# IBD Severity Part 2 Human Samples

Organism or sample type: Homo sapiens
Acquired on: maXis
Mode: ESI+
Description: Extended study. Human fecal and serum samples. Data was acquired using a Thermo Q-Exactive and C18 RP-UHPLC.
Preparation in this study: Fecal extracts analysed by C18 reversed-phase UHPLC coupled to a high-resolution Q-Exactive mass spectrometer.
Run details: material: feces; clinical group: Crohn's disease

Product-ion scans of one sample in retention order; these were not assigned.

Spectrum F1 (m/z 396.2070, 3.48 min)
374.1868	999
374.6880	404
89.0586	264
352.1749	242
393.2073	199
133.0851	192
305.1561	174
321.1545	172
349.1831	148
308.1472	141

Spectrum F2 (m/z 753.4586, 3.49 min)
133.0862	999
177.1119	741
89.0592	609
221.1381	206
753.4479	140
189.1106	139
215.1273	95
145.0840	92
233.1404	87
101.0600	87

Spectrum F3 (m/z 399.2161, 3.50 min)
396.7029	999
396.1999	389
397.2037	359
397.7050	179
374.6902	172
89.0592	113
374.1902	75
393.2138	75
375.1902	68
361.1818	50

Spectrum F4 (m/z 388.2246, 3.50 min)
89.0597	999
349.1825	969
261.1304	776
133.0858	769
305.1551	690
361.1864	683
177.1123	325
317.1580	313
350.1856	207
101.0604	198

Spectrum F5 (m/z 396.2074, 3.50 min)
374.1911	999
89.0591	371
393.2105	357
352.1756	335
277.1338	312
349.1807	305
374.6921	292
277.0993	182
321.1336	168
133.0870	166

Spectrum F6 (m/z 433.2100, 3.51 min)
399.2096	999
399.7120	525
407.1943	173
400.2070	141
407.6938	100
120.0811	83
409.1909	74
400.7121	72
70.0672	69
163.0276	57

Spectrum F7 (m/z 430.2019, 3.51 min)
407.1921	999
399.2098	794
407.6935	214
399.7123	179
363.1657	116
385.6795	111
408.2043	83
409.1872	80
410.1972	72
385.1915	70

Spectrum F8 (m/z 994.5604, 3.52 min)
768.3767	999
994.5468	691
769.3771	230
770.3906	123
672.3360	46

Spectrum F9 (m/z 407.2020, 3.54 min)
349.1829	999
133.0856	911
89.0595	799
361.1826	716
405.2075	716
305.1581	621
393.2095	568
177.1126	402
261.1286	305
317.1556	217

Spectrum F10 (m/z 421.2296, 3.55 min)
418.7160	999
418.2146	653
419.2180	365
396.7015	129
89.0593	115
396.2032	105
419.7188	99
393.2076	85
349.1845	59
133.0861	50

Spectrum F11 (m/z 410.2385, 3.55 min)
89.0592	999
393.2097	923
349.1824	898
133.0854	838
405.2108	660
305.1575	618
361.1847	512
261.1317	354
177.1115	278
317.1568	261

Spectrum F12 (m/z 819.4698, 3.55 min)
819.4557	999
